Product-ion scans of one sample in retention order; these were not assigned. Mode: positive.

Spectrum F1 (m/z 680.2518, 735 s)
- 117.088[3]
- 337.102[39]
- 338.107[9]
- 365.133[100]
- 366.135[19]

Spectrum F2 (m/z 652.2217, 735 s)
- 337.102[100]
- 338.106[25]
- 339.105[4]
- 339.288[4]

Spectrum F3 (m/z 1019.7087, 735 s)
- 117.085[23]
- 157.122[26]
- 175.127[20]
- 186.120[20]
- 244.163[22]
- 273.186[20]
- 389.266[28]
- 447.805[20]
- 487.322[21]
- 505.330[28]
- 563.387[23]
- 737.495[27]
- 793.530[19]
- 796.556[22]
- 853.570[22]
- 1015.726[21]
- 1016.226[67]
- 1016.729[100]
- 1017.234[66]
- 1017.732[39]
- 1018.206[51]
- 1019.702[69]

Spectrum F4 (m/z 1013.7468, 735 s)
- 81.066[21]
- 99.075[27]
- 117.086[38]
- 157.119[34]
- 159.135[26]
- 175.129[100]
- 233.168[69]
- 234.175[35]
- 244.165[20]
- 291.213[33]
- 302.207[22]
- 309.221[32]
- 331.226[24]
- 349.256[26]
- 357.770[21]
- 389.273[32]
- 447.288[26]
- 677.433[21]
- 737.512[31]
- 853.579[23]
- 1010.778[23]
- 1011.728[37]

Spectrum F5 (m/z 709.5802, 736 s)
- 209.111[6]
- 223.128[5]
- 279.156[3]
- 361.233[15]
- 362.238[6]
- 365.133[100]
- 366.136[14]
- 367.138[4]
- 401.232[7]
- 639.494[69]
- 640.496[28]
- 641.502[6]
- 707.578[8]
- 709.573[4]

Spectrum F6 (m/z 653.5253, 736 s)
- 337.103[100]
- 338.106[20]
- 339.106[5]
- 339.289[8]
- 369.239[5]
- 587.459[6]
- 603.531[3]
- 651.552[5]
- 653.529[26]

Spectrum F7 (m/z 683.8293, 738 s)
- 99.078[28]
- 117.085[45]
- 157.117[39]
- 175.130[97]
- 186.123[31]
- 233.170[84]
- 273.184[27]
- 331.209[24]
- 337.101[53]
- 338.102[38]
- 365.133[90]
- 366.139[100]
- 389.248[36]
- 438.287[32]
- 447.292[100]
- 505.330[42]
- 525.348[26]
- 563.372[47]
- 617.507[76]
- 621.417[36]
- 679.450[48]
- 681.560[46]

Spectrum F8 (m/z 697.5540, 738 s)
- 111.076[5]
- 135.113[9]
- 207.142[7]
- 233.072[6]
- 255.221[7]
- 283.260[7]
- 307.259[13]
- 317.177[5]
- 334.246[5]
- 338.110[6]
- 383.222[5]
- 387.214[6]
- 387.254[8]
- 393.235[6]
- 399.281[5]
- 411.250[5]
- 413.271[9]
- 439.271[6]
- 554.361[6]
- 695.470[11]
- 695.570[35]
- 697.559[100]

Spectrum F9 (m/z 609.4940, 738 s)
- 217.162[10]
- 239.090[15]
- 245.220[9]
- 263.242[9]
- 265.253[12]
- 266.253[9]
- 280.228[11]
- 283.257[17]
- 297.158[9]
- 299.062[13]
- 325.218[9]
- 327.191[21]
- 327.232[24]
- 328.225[14]
- 339.292[16]
- 355.067[36]
- 357.071[11]
- 358.074[12]
- 373.077[8]
- 607.489[29]
- 607.527[21]
- 609.502[100]

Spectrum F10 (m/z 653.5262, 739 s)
- 337.101[100]
- 338.107[18]
- 339.105[7]
- 339.288[4]
- 369.240[6]
- 587.460[13]
- 651.498[3]
- 651.553[8]
- 653.530[25]

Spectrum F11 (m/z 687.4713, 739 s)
- 117.087[59]
- 215.143[42]
- 233.173[36]
- 244.163[25]
- 273.182[33]
- 283.261[48]
- 291.216[36]
- 371.240[36]
- 380.242[27]
- 389.251[52]
- 403.243[33]
- 409.261[26]
- 438.284[33]
- 447.290[80]
- 496.325[31]
- 564.376[27]
- 617.506[100]
- 618.511[49]
- 621.410[33]
- 622.415[40]
- 679.460[41]
- 684.518[36]

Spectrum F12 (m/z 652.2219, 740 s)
- 337.102[100]
- 338.104[22]
- 587.461[10]
- 649.482[7]
- 650.486[3]

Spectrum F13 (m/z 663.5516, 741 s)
- 83.046[4]
- 117.088[4]
- 147.126[4]
- 175.127[7]
- 237.148[4]
- 267.157[7]
- 310.296[6]
- 311.278[8]
- 321.241[5]
- 325.192[7]
- 327.226[4]
- 351.230[5]
- 365.135[6]
- 379.278[11]
- 467.796[4]
- 487.345[5]
- 505.337[5]
- 551.315[5]
- 660.447[4]
- 660.529[12]
- 661.533[48]
- 663.549[100]

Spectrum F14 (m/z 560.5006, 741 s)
- 131.080[9]
- 175.938[5]
- 264.260[9]
- 279.221[8]
- 412.367[5]
- 539.525[8]
- 558.416[4]
- 560.497[100]

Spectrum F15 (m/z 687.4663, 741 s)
- 117.088[27]
- 157.120[15]
- 186.122[24]
- 233.171[17]
- 283.257[18]
- 313.193[16]
- 331.208[14]
- 380.241[21]
- 389.249[26]
- 409.264[17]
- 447.288[31]
- 467.304[22]
- 496.326[20]
- 505.335[28]
- 525.861[14]
- 563.372[18]
- 617.508[100]
- 618.512[26]
- 621.415[27]
- 679.457[19]
- 684.528[16]
- 685.515[22]

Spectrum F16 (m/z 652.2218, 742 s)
- 337.103[100]
- 338.106[20]
- 587.459[5]
- 649.476[5]
- 650.482[3]

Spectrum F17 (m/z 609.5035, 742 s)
- 81.068[9]
- 95.077[6]
- 153.130[6]
- 165.080[6]
- 183.101[6]
- 199.143[6]
- 213.198[7]
- 247.240[7]
- 256.234[7]
- 263.232[8]
- 265.243[9]
- 282.308[7]
- 299.160[21]
- 309.278[10]
- 311.260[12]
- 319.270[6]
- 327.233[6]
- 355.063[6]
- 359.262[7]
- 606.507[7]
- 607.536[14]
- 609.503[100]

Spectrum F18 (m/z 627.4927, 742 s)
- 100.107[7]
- 109.090[7]
- 119.097[8]
- 150.096[8]
- 177.162[7]
- 195.148[7]
- 245.048[6]
- 283.167[7]
- 305.253[6]
- 309.277[15]
- 316.190[7]
- 319.179[8]
- 341.203[6]
- 343.185[6]
- 345.235[21]
- 411.361[100]
- 412.361[30]
- 560.502[38]
- 561.498[17]
- 562.507[7]
- 624.520[9]
- 625.469[14]

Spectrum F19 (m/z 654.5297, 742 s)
- 183.099[3]
- 277.170[3]
- 309.276[6]
- 317.173[6]
- 337.103[100]
- 338.105[42]
- 339.109[3]
- 341.302[6]
- 587.457[9]
- 588.479[4]
- 651.539[5]
- 652.554[7]
- 654.534[15]

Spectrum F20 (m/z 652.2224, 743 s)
- 337.102[100]
- 338.105[21]
- 587.462[4]

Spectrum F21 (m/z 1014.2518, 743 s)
- 99.077[31]
- 115.068[33]
- 117.086[43]
- 157.118[25]
- 159.137[27]
- 175.130[87]
- 186.123[39]
- 233.173[37]
- 273.182[32]
- 302.201[46]
- 308.240[24]
- 331.229[34]
- 465.344[23]
- 563.395[24]
- 621.409[24]
- 674.489[26]
- 679.465[24]
- 737.498[23]
- 738.497[29]
- 795.546[42]
- 911.623[30]
- 1014.246[100]

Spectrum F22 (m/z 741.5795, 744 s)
- 133.084[8]
- 137.091[8]
- 145.102[6]
- 147.016[7]
- 149.169[7]
- 153.114[6]
- 171.122[7]
- 175.032[6]
- 182.115[8]
- 207.140[8]
- 256.230[6]
- 307.259[45]
- 331.199[11]
- 336.207[6]
- 403.240[12]
- 411.362[12]
- 412.348[6]
- 437.337[6]
- 617.495[8]
- 738.567[11]
- 739.601[37]
- 741.579[100]

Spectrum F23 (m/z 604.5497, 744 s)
- 79.050[8]
- 99.040[6]
- 133.060[5]
- 133.079[5]
- 139.033[6]
- 158.101[6]
- 165.086[10]
- 183.096[5]
- 234.084[5]
- 255.228[100]
- 256.228[6]
- 261.108[10]
- 283.256[7]
- 325.217[9]
- 344.123[6]
- 354.284[5]
- 365.138[33]
- 366.132[9]
- 573.493[7]
- 601.477[7]
- 601.520[7]
- 602.497[13]

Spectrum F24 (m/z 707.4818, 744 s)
- 159.111[3]
- 359.256[4]
- 360.258[4]
- 361.234[4]
- 365.135[100]
- 366.139[21]
- 368.138[3]
- 639.494[93]
- 640.497[26]
- 641.497[17]
- 643.526[3]
- 686.804[5]
- 705.512[5]
- 705.566[29]

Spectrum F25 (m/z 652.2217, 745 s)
- 195.094[4]
- 255.225[5]
- 337.103[100]
- 338.107[23]

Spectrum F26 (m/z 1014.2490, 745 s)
- 99.078[30]
- 101.092[35]
- 115.074[23]
- 117.086[73]
- 157.118[32]
- 159.135[41]
- 175.128[83]
- 186.119[31]
- 215.141[61]
- 233.172[71]
- 273.189[41]
- 291.215[50]
- 302.201[33]
- 349.261[24]
- 360.244[25]
- 447.306[28]
- 483.354[28]
- 523.373[24]
- 679.464[36]
- 737.507[25]
- 853.580[29]
- 1014.258[100]

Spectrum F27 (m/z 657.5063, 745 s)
- 133.097[10]
- 187.140[11]
- 263.233[9]
- 283.269[21]
- 307.265[20]
- 309.277[100]
- 310.283[15]
- 317.169[73]
- 318.174[21]
- 337.267[16]
- 341.304[11]
- 343.226[22]
- 345.226[12]
- 373.233[9]
- 377.272[10]
- 587.454[15]
- 591.488[9]
- 603.535[16]
- 654.536[38]
- 655.486[14]
- 655.534[29]
- 657.508[36]

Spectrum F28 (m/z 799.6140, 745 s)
- 157.098[7]
- 157.121[13]
- 337.094[12]
- 377.215[7]
- 409.255[7]
- 461.373[8]
- 485.290[20]
- 487.310[13]
- 504.334[8]
- 513.319[8]
- 519.343[9]
- 639.488[14]
- 686.489[7]
- 737.507[8]
- 795.562[17]
- 795.644[15]
- 795.683[12]
- 796.534[7]
- 796.642[12]
- 797.601[46]
- 797.648[26]
- 799.614[100]

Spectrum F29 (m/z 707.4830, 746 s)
- 359.249[3]
- 361.236[4]
- 365.134[63]
- 366.138[17]
- 639.494[100]
- 640.500[43]
- 641.505[7]
- 705.562[13]

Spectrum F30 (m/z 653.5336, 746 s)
- 195.099[6]
- 317.171[5]
- 337.104[100]
- 338.104[24]
- 339.111[3]
- 651.552[14]
- 653.532[34]

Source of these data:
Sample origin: Homo sapiens
Acquired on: maXis
Study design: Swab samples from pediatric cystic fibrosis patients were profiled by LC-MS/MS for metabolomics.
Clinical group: pediatric cystic fibrosis
Method: maXis LC-MS/MS
Study: Pediatric CF samples
Repository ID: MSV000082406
